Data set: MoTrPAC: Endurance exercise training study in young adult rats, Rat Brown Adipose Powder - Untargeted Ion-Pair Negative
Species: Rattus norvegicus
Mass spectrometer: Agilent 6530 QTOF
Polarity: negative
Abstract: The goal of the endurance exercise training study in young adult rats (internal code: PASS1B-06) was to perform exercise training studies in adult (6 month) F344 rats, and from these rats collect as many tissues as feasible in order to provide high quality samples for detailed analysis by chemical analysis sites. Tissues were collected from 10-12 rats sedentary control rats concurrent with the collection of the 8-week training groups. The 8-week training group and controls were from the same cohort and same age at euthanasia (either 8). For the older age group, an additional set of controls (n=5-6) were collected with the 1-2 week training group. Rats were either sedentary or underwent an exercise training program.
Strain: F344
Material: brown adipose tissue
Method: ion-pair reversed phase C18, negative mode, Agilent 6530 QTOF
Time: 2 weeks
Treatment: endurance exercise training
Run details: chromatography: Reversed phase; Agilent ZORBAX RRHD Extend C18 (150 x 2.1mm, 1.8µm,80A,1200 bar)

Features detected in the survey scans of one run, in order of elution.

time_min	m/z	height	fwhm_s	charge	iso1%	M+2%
13.48	885.061	2.7e3	38	-	-	-
13.48	804.050	2.3e3	28	-	-	-
13.52	316.921	9.7e3	49	-	-	-
13.52	787.047	5.9e3	37	1	44	-
13.52	671.032	5.2e3	31	-	-	-
13.52	717.039	5.2e3	8	1	56	-
13.52	657.036	5.1e3	46	-	-	-
13.52	649.031	5.1e3	36	1	61	-
13.52	769.046	5.0e3	35	1	65	108
13.52	815.047	4.7e3	39	-	-	-
13.52	752.048	3.3e3	21	-	-	-
13.52	790.050	3.0e3	31	-	-	-
13.52	863.062	2.9e3	24	-	-	-
13.53	709.036	6.4e3	50	-	-	-
13.53	645.030	5.8e3	62	-	-	-
13.53	735.041	5.5e3	48	-	-	-
13.53	703.038	5.5e3	50	-	-	-
13.53	807.047	4.8e3	45	1	53	-
13.53	617.026	4.6e3	69	-	-	-
13.53	609.019	4.5e3	26	-	-	-
13.53	799.048	4.3e3	28	-	-	-
13.53	813.048	4.0e3	41	-	-	-
13.53	829.055	3.9e3	40	1	69	94
13.53	690.045	3.9e3	45	-	-	-
13.53	827.046	3.8e3	50	-	-	-
13.53	541.009	3.8e3	21	-	-	-
13.53	847.057	3.7e3	43	-	-	-
13.53	539.013	3.4e3	27	-	-	-
13.53	463.005	2.8e3	13	-	-	-
13.55	695.031	6.2e3	56	-	-	-
13.55	661.030	6.0e3	34	-	-	-
13.55	777.040	5.7e3	44	-	-	-
13.55	753.043	5.6e3	46	-	-	-
13.55	691.037	5.4e3	47	-	-	-
13.55	757.041	5.4e3	47	-	-	-
13.55	527.297	4.3e3	5	-	-	-
13.55	464.302	4.1e3	5	-	-	-
13.55	821.046	4.1e3	43	-	-	-
13.55	545.011	4.0e3	22	-	-	-
13.55	702.041	4.0e3	45	-	-	-
13.55	632.026	3.9e3	25	-	-	-
13.55	839.056	3.6e3	25	-	-	-
13.55	658.040	3.6e3	25	-	-	-
13.55	674.041	3.4e3	45	-	-	-
13.55	851.059	3.4e3	23	1	69	-
13.55	748.049	3.1e3	43	-	-	-
13.55	594.033	3.0e3	18	-	-	-
13.55	443.000	2.6e3	7	-	-	-
13.55	905.065	2.1e3	16	-	-	-
13.55	431.003	2.1e3	17	-	-	-
13.55	416.277	2.1e3	5	-	-	-
13.57	669.027	6.8e3	40	-	-	-
13.57	741.039	6.8e3	49	1	55	97
13.57	637.023	6.7e3	46	-	-	-
13.57	677.034	6.3e3	49	1	55	97
13.57	725.037	6.3e3	46	-	-	-
13.57	729.037	6.0e3	51	-	-	-
13.57	631.026	5.8e3	56	-	-	-
13.57	667.030	5.5e3	60	-	-	-
13.57	805.047	5.3e3	44	-	-	-
13.57	761.041	5.3e3	44	-	-	-
13.57	653.035	5.0e3	64	1	58	-
13.57	635.024	4.7e3	14	-	-	-
13.57	823.050	4.5e3	47	-	-	-
13.57	688.040	3.2e3	30	-	-	-
13.57	525.012	2.9e3	17	-	-	-
13.57	606.032	2.8e3	37	-	-	-
13.57	686.045	2.8e3	22	-	-	-
13.57	893.074	2.5e3	10	-	-	-
13.57	818.061	2.4e3	35	-	-	-
13.58	675.031	6.9e3	38	-	-	-
13.58	689.035	5.3e3	62	-	-	-
13.58	785.049	5.1e3	27	-	-	-
13.58	793.049	5.1e3	44	-	-	-
13.58	767.045	4.9e3	47	1	66	-
13.58	533.010	4.8e3	15	-	-	-
13.58	664.040	3.9e3	16	-	-	-
13.58	724.043	3.7e3	33	-	-	-
13.58	543.016	3.6e3	10	-	-	-
13.58	644.037	3.4e3	50	-	-	-
13.58	602.029	3.2e3	36	-	-	-
13.58	640.038	2.9e3	19	-	-	-
13.60	715.037	7.3e3	39	-	-	-
13.60	775.045	6.4e3	25	-	-	-
13.60	759.041	6.0e3	33	-	-	-
13.60	749.042	5.9e3	44	1	46	91
13.60	773.044	5.6e3	51	-	-	-
13.60	447.134	5.6e3	6	-	-	-
13.60	705.036	5.6e3	52	1	55	105
13.60	737.038	5.4e3	49	-	-	-
13.60	740.043	3.6e3	38	-	-	-
13.60	853.057	3.1e3	30	1	83	-
13.60	800.058	3.1e3	37	-	-	-
13.60	510.129	2.7e3	4	-	-	-
13.60	481.000	2.5e3	16	-	-	-
13.60	850.053	2.4e3	22	-	-	-
13.60	586.013	2.3e3	7	-	-	-
13.60	864.068	2.2e3	34	-	-	-
13.60	455.003	2.2e3	17	-	-	-
13.60	866.064	2.1e3	37	-	-	-
13.62	655.021	6.0e3	27	-	-	-
13.62	765.042	5.9e3	42	-	-	-
13.62	731.033	5.4e3	52	1	55	-
13.62	607.020	5.1e3	24	-	-	-
13.62	591.012	4.6e3	19	-	-	-
13.62	603.017	4.0e3	15	-	-	-
13.62	676.046	3.8e3	39	-	-	-
13.62	684.040	3.6e3	40	-	-	-
13.62	754.048	3.1e3	51	-	-	-
13.62	491.003	3.0e3	13	-	-	-
13.62	598.024	2.8e3	14	-	-	-
13.62	501.007	2.8e3	16	-	-	-
13.62	664.354	2.6e3	6	-	-	-
13.62	636.031	2.5e3	26	-	-	-
13.63	693.034	6.8e3	46	1	60	-
13.63	733.037	6.6e3	39	-	-	-
13.63	697.036	6.4e3	41	-	-	-
13.63	711.036	6.2e3	47	1	54	104
13.63	665.029	5.9e3	16	-	-	-
13.63	687.024	5.8e3	23	-	-	-
13.63	755.042	5.5e3	49	-	-	-
13.63	615.021	4.9e3	24	-	-	-
13.63	803.047	4.7e3	44	-	-	-
13.63	583.017	4.1e3	21	-	-	-
13.63	660.039	3.2e3	41	-	-	-
13.63	682.036	3.2e3	36	-	-	-
13.63	792.051	3.1e3	49	-	-	-
13.63	786.055	3.0e3	39	-	-	-
13.63	816.056	3.0e3	32	-	-	-
13.63	822.056	2.8e3	38	-	-	-
13.63	806.056	2.7e3	48	-	-	-
13.63	668.039	2.7e3	5	-	-	-
13.63	700.044	2.6e3	15	-	-	-
13.63	875.055	2.4e3	6	-	-	-
13.63	842.055	2.4e3	42	-	-	-
13.63	903.061	2.3e3	14	-	-	-
13.63	910.999	2.2e3	6	-	-	-
13.65	727.033	6.7e3	54	1	58	-
13.65	745.035	5.7e3	15	1	62	108
13.65	779.047	5.3e3	32	-	-	-
13.65	445.200	4.9e3	4	-	-	-
13.65	795.042	4.4e3	51	1	69	-
13.65	577.017	3.9e3	16	-	-	-
13.65	760.043	3.6e3	36	-	-	-
13.65	784.052	3.3e3	40	-	-	-
13.65	772.051	3.1e3	42	-	-	-
13.65	519.009	3.1e3	17	-	-	-
13.65	634.031	3.1e3	22	-	-	-
13.65	718.043	2.9e3	25	-	-	-
13.65	845.059	2.9e3	16	1	84	-
13.65	620.028	2.8e3	11	-	-	-
13.65	848.062	2.2e3	34	-	-	-
13.67	797.048	4.9e3	47	1	57	-
13.67	744.043	4.1e3	19	-	-	-
13.67	710.041	3.5e3	44	-	-	-
13.67	774.050	3.5e3	40	-	-	-
13.67	766.051	3.4e3	29	-	-	-
13.67	706.044	3.3e3	18	-	-	-
13.67	662.040	3.0e3	21	-	-	-
13.67	810.055	3.0e3	26	-	-	-
13.67	768.057	2.9e3	11	-	-	-
13.67	840.056	2.5e3	38	-	-	-
13.68	593.016	4.1e3	18	-	-	-
13.68	714.038	3.8e3	35	-	-	-
13.68	720.045	3.7e3	41	-	-	-
13.68	696.039	3.5e3	43	-	-	-
13.68	722.043	3.4e3	30	-	-	-
13.68	698.039	3.3e3	30	-	-	-
13.68	430.292	3.1e3	6	-	-	-
13.68	686.037	2.6e3	17	-	-	-
13.68	529.009	2.6e3	11	-	-	-
13.68	584.024	2.2e3	8	-	-	-
13.68	870.068	2.1e3	16	-	-	-
13.68	884.070	2.1e3	34	-	-	-
13.70	362.158	9.0e3	5	-	-	-
13.70	1166.695	6.8e3	50	-	-	-
13.70	683.032	6.7e3	43	-	-	-
13.70	359.185	6.3e3	5	-	-	-
13.70	673.030	5.7e3	41	-	-	-
13.70	627.023	5.0e3	9	-	-	-
13.70	656.037	3.5e3	9	-	-	-
13.70	704.046	3.4e3	16	-	-	-
13.70	730.044	3.4e3	42	-	-	-
13.70	756.051	3.0e3	19	-	-	-
13.70	644.028	2.9e3	16	-	-	-
13.70	762.051	2.8e3	15	-	-	-
13.70	834.057	2.6e3	55	-	-	-
13.70	858.057	2.2e3	23	-	-	-
13.70	856.062	2.2e3	36	-	-	-
13.70	838.056	2.1e3	35	-	-	-
13.72	635.019	4.7e3	15	-	-	-
13.72	736.048	3.7e3	28	-	-	-
13.72	738.044	3.6e3	36	-	-	-
13.72	726.046	3.6e3	36	-	-	-
13.72	664.028	3.1e3	20	-	-	-
13.72	776.049	3.0e3	40	-	-	-
13.72	812.048	2.9e3	27	-	-	-
13.72	804.057	2.9e3	30	-	-	-
13.72	513.004	2.7e3	18	-	-	-
13.72	854.059	2.5e3	16	-	-	-
